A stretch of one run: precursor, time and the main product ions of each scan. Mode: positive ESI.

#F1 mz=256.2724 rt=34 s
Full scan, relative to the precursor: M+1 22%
strong (>30%): 88.0810 95.0882 256.2722
medium (5-30%): 41.0393 57.0729 67.0569 81.0748 97.1037 102.0964 116.1094

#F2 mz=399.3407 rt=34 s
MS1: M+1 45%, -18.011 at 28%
strong (>30%): 105.0728 399.3380
medium (5-30%): 57.0718 69.0708 71.0884 97.1023 101.0638 191.1166 287.2082 381.1164

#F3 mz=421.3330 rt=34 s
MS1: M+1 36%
strong (>30%): 119.0904 376.2703
weak (<5%): 46.0650

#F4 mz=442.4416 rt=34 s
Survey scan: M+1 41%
strong (>30%): 60.0451 186.1887 282.2921 300.2986 376.2703 442.4421
medium (5-30%): 252.2765 270.3020 429.8600 430.8600

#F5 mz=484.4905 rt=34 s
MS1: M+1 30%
strong (>30%): 60.0473 282.2921 300.2986 484.4889
medium (5-30%): 186.1887 228.2436 252.2810 264.2823 442.4391 466.4827

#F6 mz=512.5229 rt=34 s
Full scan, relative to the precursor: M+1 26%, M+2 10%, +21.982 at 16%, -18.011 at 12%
strong (>30%): 60.0462 282.2921 300.3035 512.5223
medium (5-30%): 136.0658 153.1301 228.2436 256.2744 484.4827 494.5132

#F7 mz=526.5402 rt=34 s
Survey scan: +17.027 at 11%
strong (>30%): 60.0473 270.2882 282.2851 300.3011 526.5428
medium (5-30%): 133.0872 188.0708 256.2744 276.1419 512.5159

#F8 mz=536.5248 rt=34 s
strong (>30%): 147.0663 262.2665 281.0609
medium (5-30%): 73.0486 280.2769 282.0655 282.2851 341.0269 415.0539 518.5244

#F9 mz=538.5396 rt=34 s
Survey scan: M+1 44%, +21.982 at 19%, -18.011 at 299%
strong (>30%): 264.2777 520.5328
medium (5-30%): 147.0731 221.0902 252.2787 281.0609 282.0584 282.2921 283.0601 342.0345

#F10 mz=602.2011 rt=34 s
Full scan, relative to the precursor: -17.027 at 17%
strong (>30%): 236.2469 264.2846 367.8399 391.0462 435.0739 479.1060 520.5232 585.1658
medium (5-30%): 89.0584 133.0953

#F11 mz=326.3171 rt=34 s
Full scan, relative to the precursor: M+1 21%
strong (>30%): 62.0612
medium (5-30%): 44.0529 55.0557 67.0558 69.0732 81.0710 83.0891 97.1023 98.9865 308.3029

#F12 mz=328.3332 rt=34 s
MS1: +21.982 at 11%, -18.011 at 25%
strong (>30%): 62.0612 310.3223
medium (5-30%): 44.0520 45.0330 52.0590 63.0683 86.0668 98.9893 233.1317 328.3294

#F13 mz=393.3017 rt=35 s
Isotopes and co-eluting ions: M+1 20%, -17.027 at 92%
strong (>30%): 376.2759

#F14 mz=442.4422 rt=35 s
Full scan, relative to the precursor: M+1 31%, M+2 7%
strong (>30%): 119.0904 135.0840
weak (<5%): 60.0452 107.0892 129.0586 282.2899 300.3036

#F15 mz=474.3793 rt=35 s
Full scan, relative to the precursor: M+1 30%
strong (>30%): 126.0256
medium (5-30%): 59.0626 60.0561 97.1037 474.3806
weak (<5%): 119.0889 282.2852 331.3360 349.3746

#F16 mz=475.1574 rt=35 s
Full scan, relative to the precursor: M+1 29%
strong (>30%): 126.0240 475.1615
medium (5-30%): 59.0604 127.0278
weak (<5%): 57.0718 60.0822 71.0897 83.0865 119.0858 137.1401

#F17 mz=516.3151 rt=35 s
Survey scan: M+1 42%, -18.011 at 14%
strong (>30%): 60.0452 102.0950
medium (5-30%): 475.1584
weak (<5%): 101.0709 119.0873 126.0256

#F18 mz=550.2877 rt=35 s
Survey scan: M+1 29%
strong (>30%): 136.0659
medium (5-30%): 119.0858

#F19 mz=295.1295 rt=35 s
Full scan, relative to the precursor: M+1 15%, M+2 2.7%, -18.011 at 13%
strong (>30%): 133.0678
medium (5-30%): 69.0347 79.0578 97.0303 105.0801 107.0921 127.0421 135.0840 136.0659 169.1106

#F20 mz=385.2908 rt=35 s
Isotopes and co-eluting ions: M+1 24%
strong (>30%): 67.0558 79.0565 81.0710 91.0563 93.0735 95.0869 105.0729 117.0746 119.0873 131.0893

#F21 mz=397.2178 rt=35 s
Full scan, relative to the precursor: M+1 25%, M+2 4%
strong (>30%): 119.0889
medium (5-30%): 67.0570 91.0549 93.0708 105.0743 117.0731 157.1033
weak (<5%): 79.0590 107.0892 129.0761

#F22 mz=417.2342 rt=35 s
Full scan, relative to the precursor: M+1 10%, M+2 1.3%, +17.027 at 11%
strong (>30%): 119.0889 120.0940
medium (5-30%): 121.0956

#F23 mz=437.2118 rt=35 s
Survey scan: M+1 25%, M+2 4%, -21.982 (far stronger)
strong (>30%): 119.0904 437.2079
medium (5-30%): 107.0892 135.0840

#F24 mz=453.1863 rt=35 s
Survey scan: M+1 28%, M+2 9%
strong (>30%): 437.2079 453.1841
medium (5-30%): 51.8999 62.0203 78.0874 96.0472 140.9682 141.0717 167.0645 182.7796

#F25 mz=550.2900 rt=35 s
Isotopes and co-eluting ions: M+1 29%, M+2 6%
strong (>30%): 136.0659
medium (5-30%): 119.0873

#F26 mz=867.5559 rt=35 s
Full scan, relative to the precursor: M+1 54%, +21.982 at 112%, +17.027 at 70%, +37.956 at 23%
strong (>30%): 385.2927
medium (5-30%): 867.5594
weak (<5%): 311.2489

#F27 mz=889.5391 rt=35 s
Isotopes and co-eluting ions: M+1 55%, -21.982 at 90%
strong (>30%): 505.2531 889.5364
medium (5-30%): 385.2927
weak (<5%): 867.5594

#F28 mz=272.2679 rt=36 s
strong (>30%): 86.0614 212.2488 254.2532 272.2668
medium (5-30%): 41.0410 57.0728 70.0694 75.0292 100.0813 118.0893

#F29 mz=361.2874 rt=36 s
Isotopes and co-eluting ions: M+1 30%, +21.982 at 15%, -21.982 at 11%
strong (>30%): 67.0580 79.0564 81.0708 91.0547 93.0720 95.0866 105.0698 107.0889 119.0871 133.1048

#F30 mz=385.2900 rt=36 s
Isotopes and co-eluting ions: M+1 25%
strong (>30%): 67.0557 79.0564 81.0721 91.0574 93.0733 95.0880 105.0726 107.0875 119.0901 131.0890

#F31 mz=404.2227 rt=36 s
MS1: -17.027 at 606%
strong (>30%): 105.0726 121.0691
medium (5-30%): 69.0345 93.0733 129.0599 147.0695
weak (<5%): 79.0564 91.0574 111.0472

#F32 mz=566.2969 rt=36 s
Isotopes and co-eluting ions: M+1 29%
strong (>30%): 105.0712 180.1082
medium (5-30%): 120.0830 121.0660
weak (<5%): 69.0368

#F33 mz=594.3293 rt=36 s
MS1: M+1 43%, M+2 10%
strong (>30%): 119.0871 180.1063
medium (5-30%): 120.0830 415.2336
weak (<5%): 281.1453

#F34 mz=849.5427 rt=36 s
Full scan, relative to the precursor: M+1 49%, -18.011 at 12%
strong (>30%): 385.2919 849.5461
medium (5-30%): 311.2507
weak (<5%): 831.5454

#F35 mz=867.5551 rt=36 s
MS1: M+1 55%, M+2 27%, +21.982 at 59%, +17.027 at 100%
strong (>30%): 385.2891
medium (5-30%): 867.5574

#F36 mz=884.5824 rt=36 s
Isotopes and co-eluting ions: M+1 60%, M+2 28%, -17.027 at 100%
strong (>30%): 385.2919

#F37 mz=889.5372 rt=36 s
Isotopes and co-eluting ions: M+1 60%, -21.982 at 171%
strong (>30%): 385.2919 505.2520 889.5386
weak (<5%): 390.3205

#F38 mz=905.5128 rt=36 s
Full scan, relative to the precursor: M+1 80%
strong (>30%): 505.2551 521.2279 889.5428 905.5123

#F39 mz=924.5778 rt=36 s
strong (>30%): 924.5787
medium (5-30%): 385.2891 442.3172 521.2311 540.3006 905.5123 906.5530
weak (<5%): 265.2102 268.9262 522.2873

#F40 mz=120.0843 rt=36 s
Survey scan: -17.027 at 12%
strong (>30%): 41.9727 43.0189 49.8986 58.0837 60.0450 77.0438 91.0547 92.0498 103.0612 120.0876

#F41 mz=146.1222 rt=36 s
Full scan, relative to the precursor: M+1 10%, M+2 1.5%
strong (>30%): 41.0401 43.0558 44.0509 86.0992
medium (5-30%): 69.0707

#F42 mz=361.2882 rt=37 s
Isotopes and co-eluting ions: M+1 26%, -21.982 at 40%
strong (>30%): 57.0345 67.0557 79.0551 81.0708 91.0574 93.0720 95.0853 105.0741 107.0889 119.0901

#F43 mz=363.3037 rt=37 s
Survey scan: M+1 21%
strong (>30%): 67.0568 69.0719 81.0721 93.0720 95.0880 107.0889 109.1038 121.1046 123.1188 363.3035

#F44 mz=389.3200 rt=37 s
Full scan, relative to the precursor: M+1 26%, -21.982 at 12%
strong (>30%): 67.0568 79.0564 81.0721 93.0720 95.0880 105.0726 109.1038 119.0871 121.1031 389.3216

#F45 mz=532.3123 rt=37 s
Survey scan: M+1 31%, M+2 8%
strong (>30%): 86.0966 105.0726 146.1234
medium (5-30%): 121.0644 143.0244
weak (<5%): 133.0886

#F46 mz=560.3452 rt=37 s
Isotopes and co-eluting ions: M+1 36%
strong (>30%): 119.0886 146.1217
medium (5-30%): 86.0979 135.0821 415.2307

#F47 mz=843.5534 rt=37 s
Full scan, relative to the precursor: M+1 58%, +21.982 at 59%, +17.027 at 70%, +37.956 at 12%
strong (>30%): 361.2839 505.2551 843.5517
medium (5-30%): 311.2507 385.2891 459.2677
weak (<5%): 120.9686 146.1200 359.2779 671.5245

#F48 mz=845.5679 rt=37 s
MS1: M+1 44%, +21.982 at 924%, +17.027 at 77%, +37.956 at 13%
strong (>30%): 363.3008 385.2836 843.5476 845.5570
medium (5-30%): 361.2893 387.2972 459.2677 505.2614 507.2662 673.5472

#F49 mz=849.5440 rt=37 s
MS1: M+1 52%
strong (>30%): 385.2863 849.5380
medium (5-30%): 293.2337 311.2482 363.2982 365.3207 367.3300 386.2911 831.5292 845.5570

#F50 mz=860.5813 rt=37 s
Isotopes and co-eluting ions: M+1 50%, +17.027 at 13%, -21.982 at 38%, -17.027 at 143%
strong (>30%): 361.2893 385.2863
medium (5-30%): 522.2295 849.5380
weak (<5%): 367.3300 378.3251 386.2801

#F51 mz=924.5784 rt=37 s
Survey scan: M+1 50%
strong (>30%): 385.2919 924.5659
medium (5-30%): 361.2919 387.2889 442.3231 540.2908 860.5182
weak (<5%): 311.2531 360.2856 440.2978

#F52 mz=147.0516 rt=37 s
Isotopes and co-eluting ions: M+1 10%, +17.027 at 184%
strong (>30%): 42.0465 44.0528 44.9811 58.9955 61.0127 64.9311 69.0719 70.0742 70.9960 87.1050

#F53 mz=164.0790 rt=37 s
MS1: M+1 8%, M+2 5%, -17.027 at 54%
strong (>30%): 56.0507 61.0116
medium (5-30%): 87.0289 88.0427
weak (<5%): 104.0553

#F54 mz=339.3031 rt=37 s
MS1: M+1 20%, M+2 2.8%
strong (>30%): 55.0556 67.0557 69.0719 81.0722 83.0877 95.0881 97.1036
medium (5-30%): 57.0346 109.1039 121.1047

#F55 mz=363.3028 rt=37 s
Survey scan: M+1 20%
strong (>30%): 67.0546 69.0707 81.0734 83.0877 93.0707 95.0867 107.0875 109.1039 121.1062 363.3011

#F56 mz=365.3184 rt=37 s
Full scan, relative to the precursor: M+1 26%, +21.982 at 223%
strong (>30%): 55.0556 67.0557 69.0719 81.0709 83.0864 93.0707 95.0867 97.1063 109.1039 365.3183

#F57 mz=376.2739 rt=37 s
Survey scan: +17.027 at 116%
strong (>30%): 376.2753
medium (5-30%): 55.0546 57.0696 81.0722 95.0881 209.1401 292.2120 293.1906 302.2009 365.3156

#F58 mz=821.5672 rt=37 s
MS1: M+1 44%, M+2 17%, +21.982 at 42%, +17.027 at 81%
strong (>30%): 339.3028 385.2894
medium (5-30%): 821.5662

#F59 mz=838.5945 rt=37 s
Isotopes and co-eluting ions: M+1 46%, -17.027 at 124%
strong (>30%): 339.3028 385.2894

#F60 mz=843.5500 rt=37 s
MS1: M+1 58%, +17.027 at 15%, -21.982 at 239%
strong (>30%): 339.3028 843.5522
medium (5-30%): 385.2894 459.2680 505.2523
weak (<5%): 361.2895

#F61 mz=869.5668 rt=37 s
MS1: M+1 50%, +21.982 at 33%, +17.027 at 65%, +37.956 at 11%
strong (>30%): 385.2866 505.2555 843.5522 869.5626
medium (5-30%): 386.2969 387.3057 459.2650
weak (<5%): 697.5418

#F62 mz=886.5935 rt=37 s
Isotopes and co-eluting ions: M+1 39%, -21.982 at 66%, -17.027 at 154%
strong (>30%): 385.2894 386.2941 387.3030
medium (5-30%): 548.1958 869.5792
weak (<5%): 697.5529

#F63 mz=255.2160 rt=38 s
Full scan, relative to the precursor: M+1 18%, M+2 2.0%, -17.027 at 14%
strong (>30%): 95.0881 109.1054
medium (5-30%): 55.0567 67.0546 69.0731 81.0722 83.0889 93.0761 97.1063 123.1220

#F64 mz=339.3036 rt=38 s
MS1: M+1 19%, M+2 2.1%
strong (>30%): 55.0556 57.0346 67.0557 69.0719 81.0722 83.0877 95.0881 97.1036
medium (5-30%): 109.1039 121.1047

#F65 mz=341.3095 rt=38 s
strong (>30%): 55.0546 67.0569 69.0719 71.0884 81.0722 83.0864 95.0867 97.1022 109.1024 339.3002

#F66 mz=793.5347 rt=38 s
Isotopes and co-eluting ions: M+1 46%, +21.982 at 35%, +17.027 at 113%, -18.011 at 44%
strong (>30%): 311.2707 385.2894
medium (5-30%): 293.2411 339.3080 340.3080 793.5355
weak (<5%): 621.5000

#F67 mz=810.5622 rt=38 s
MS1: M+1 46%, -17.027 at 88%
strong (>30%): 311.2707 385.2838

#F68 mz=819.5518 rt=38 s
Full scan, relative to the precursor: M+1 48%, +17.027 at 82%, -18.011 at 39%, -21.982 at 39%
strong (>30%): 311.2707 337.2866 385.2921 819.5533
medium (5-30%): 339.3080 383.2672 459.2740 481.2612 647.5430
weak (<5%): 293.2387

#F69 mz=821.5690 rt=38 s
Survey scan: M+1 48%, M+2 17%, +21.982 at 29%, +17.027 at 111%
strong (>30%): 339.3054 385.2894
medium (5-30%): 821.5662

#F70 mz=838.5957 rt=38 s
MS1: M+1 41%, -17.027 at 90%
strong (>30%): 339.3054 385.2921

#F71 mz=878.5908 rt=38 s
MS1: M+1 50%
strong (>30%): 339.3028 385.2894 878.5955
medium (5-30%): 442.3174 540.2814

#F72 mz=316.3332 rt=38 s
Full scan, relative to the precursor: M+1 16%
strong (>30%): 57.0707 85.1019 88.0769 106.0864 316.3343
medium (5-30%): 43.0567 69.0719 70.0671 71.0883 95.0867

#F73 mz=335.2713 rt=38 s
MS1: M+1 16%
strong (>30%): 57.0335 67.0557 69.0719 79.0564 81.0721 93.0720 95.0894
medium (5-30%): 55.0556 107.0875 316.3293

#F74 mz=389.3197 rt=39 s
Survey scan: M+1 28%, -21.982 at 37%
strong (>30%): 67.0568 79.0552 81.0721 91.0575 93.0734 95.0881 107.0861 109.1039 121.1031
medium (5-30%): 133.1049

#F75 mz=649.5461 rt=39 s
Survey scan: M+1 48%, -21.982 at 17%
strong (>30%): 649.5399
weak (<5%): 83.0902 91.0575 93.0761 95.0881 105.0741 109.1039 119.0902 121.1031 133.1081

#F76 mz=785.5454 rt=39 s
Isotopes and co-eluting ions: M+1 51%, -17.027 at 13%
strong (>30%): 785.5507
medium (5-30%): 649.5435
weak (<5%): 155.0191 285.2558 286.2607 293.2411 339.2976 385.2893 386.2968 475.3047

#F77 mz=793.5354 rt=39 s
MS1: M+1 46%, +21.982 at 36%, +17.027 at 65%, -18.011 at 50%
strong (>30%): 311.2682 339.3001 340.3053 385.2838
medium (5-30%): 293.2387 785.5310 793.5354

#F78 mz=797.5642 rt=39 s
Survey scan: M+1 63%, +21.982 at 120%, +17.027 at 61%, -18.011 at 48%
strong (>30%): 311.2707 339.3001 459.2589 797.5627
medium (5-30%): 313.2848 340.3053 361.2868 385.2865 387.3084 793.5314

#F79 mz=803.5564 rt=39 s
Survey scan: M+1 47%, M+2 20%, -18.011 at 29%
strong (>30%): 339.3027 385.2865 803.5591
medium (5-30%): 311.2508 785.5507

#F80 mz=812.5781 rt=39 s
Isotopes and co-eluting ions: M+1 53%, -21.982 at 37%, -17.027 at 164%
strong (>30%): 311.2707 313.2848 339.3001 385.2948 387.3001
medium (5-30%): 312.2756 359.2728 386.2830 785.5428 803.5591

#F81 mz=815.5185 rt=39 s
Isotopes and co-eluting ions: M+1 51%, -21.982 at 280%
strong (>30%): 313.2823 385.2810 505.2585 815.5148
medium (5-30%): 311.2707 312.2682 339.3079 340.3053 387.3029 431.2359

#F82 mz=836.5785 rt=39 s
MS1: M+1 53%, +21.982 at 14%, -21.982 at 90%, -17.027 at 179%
strong (>30%): 337.2866 385.2893 815.5148
medium (5-30%): 335.2764 339.2950 340.3027 387.3057 431.2417 505.2522

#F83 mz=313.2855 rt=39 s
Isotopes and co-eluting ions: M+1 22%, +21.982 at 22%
strong (>30%): 57.0717 69.0707 71.0883 85.1032 95.0867
medium (5-30%): 43.0549 55.0567 81.0734 83.0864 109.1039

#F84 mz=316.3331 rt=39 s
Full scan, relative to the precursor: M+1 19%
strong (>30%): 88.0769 106.0878 316.3343
medium (5-30%): 57.0717 70.0683 71.0860 85.1032

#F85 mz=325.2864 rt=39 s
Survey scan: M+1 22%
strong (>30%): 55.0556 57.0707 67.0557 69.0707 81.0721 83.0876 95.0867 97.1022 121.1047 316.3293

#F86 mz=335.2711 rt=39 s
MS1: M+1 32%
strong (>30%): 57.0335 67.0568 79.0577 81.0709 93.0720 95.0867 107.0890 109.1054
medium (5-30%): 69.0742 121.1047

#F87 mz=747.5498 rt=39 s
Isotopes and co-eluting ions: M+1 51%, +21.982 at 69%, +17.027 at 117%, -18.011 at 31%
strong (>30%): 311.2731 339.3001
weak (<5%): 313.2773

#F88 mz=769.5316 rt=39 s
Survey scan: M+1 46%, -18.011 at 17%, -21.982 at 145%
strong (>30%): 431.2359 459.2649 769.5349
medium (5-30%): 311.2707 339.3001 361.2841
weak (<5%): 120.9717 285.2534 313.2897 340.3105

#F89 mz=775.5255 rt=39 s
strong (>30%): 311.2731 339.3027
medium (5-30%): 385.2893 757.5239 769.5309 775.5308

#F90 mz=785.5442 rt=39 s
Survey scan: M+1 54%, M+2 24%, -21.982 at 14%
strong (>30%): 785.5389
medium (5-30%): 311.2682 339.2976
weak (<5%): 155.0139 293.2435 385.2865 386.2885 447.2136 475.2403 775.5190

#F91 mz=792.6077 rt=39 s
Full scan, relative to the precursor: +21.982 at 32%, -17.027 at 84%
strong (>30%): 339.3001 785.5507
medium (5-30%): 311.2657

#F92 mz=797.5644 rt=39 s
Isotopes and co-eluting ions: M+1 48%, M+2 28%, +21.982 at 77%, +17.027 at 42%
strong (>30%): 339.3053 459.2649 797.5627
medium (5-30%): 313.2872 314.2880 361.2868 387.3084 625.5390 779.5554
weak (<5%): 311.2731

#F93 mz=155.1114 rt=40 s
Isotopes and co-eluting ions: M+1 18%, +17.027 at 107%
strong (>30%): 43.0530 52.0183 53.0369 55.0379 67.0591 81.0734 82.0672 85.0837 87.8923 91.9393

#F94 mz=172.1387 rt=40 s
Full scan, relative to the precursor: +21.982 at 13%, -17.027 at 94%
strong (>30%): 67.0557
medium (5-30%): 41.0392 43.0558 55.0556 69.0719 81.0708 91.0534 95.0866 109.1038
weak (<5%): 83.0889

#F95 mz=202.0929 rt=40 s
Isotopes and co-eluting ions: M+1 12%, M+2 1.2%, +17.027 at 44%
strong (>30%): 130.0693 132.0449 145.0551 157.0854 158.0645 160.0816
medium (5-30%): 67.0580 103.0555 115.0576 143.0781

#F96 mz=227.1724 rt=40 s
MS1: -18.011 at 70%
strong (>30%): 41.0410 43.0189 67.0568 69.0345 81.0721 95.0880 123.0845 151.1174
medium (5-30%): 71.0504 83.0863

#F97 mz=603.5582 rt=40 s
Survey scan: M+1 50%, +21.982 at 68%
strong (>30%): 288.3043 603.5526
medium (5-30%): 57.0717 70.0694 71.0848 85.1019 88.0795 106.0892 121.1046 265.2674

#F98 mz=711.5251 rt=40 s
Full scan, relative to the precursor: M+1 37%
strong (>30%): 711.5259
medium (5-30%): 603.5630
weak (<5%): 109.1112 121.1031 155.0155 211.0446 237.2304 285.2533 312.2705 373.2253

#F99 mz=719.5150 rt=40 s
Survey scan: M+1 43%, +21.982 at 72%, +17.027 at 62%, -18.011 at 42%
strong (>30%): 311.2655 711.5259
medium (5-30%): 283.2464 285.2580 337.3018 339.3103 547.5145 683.4897

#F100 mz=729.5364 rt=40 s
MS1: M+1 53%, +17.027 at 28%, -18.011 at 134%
strong (>30%): 311.2680 339.3026 711.5184
medium (5-30%): 312.2804 337.2864 549.4991 575.5226

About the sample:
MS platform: ABI Sciex 6600 TripleTOF
Study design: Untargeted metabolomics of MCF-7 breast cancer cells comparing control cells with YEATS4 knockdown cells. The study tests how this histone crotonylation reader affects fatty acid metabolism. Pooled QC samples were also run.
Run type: pooled QC
Run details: sample source: MCF-7 cell; material: Breast cancer cells; chromatography: Reversed phase; ACQUITY UPLC BEH Amide (100 x 2.1mm,1.7um); treatment: quality control
Title: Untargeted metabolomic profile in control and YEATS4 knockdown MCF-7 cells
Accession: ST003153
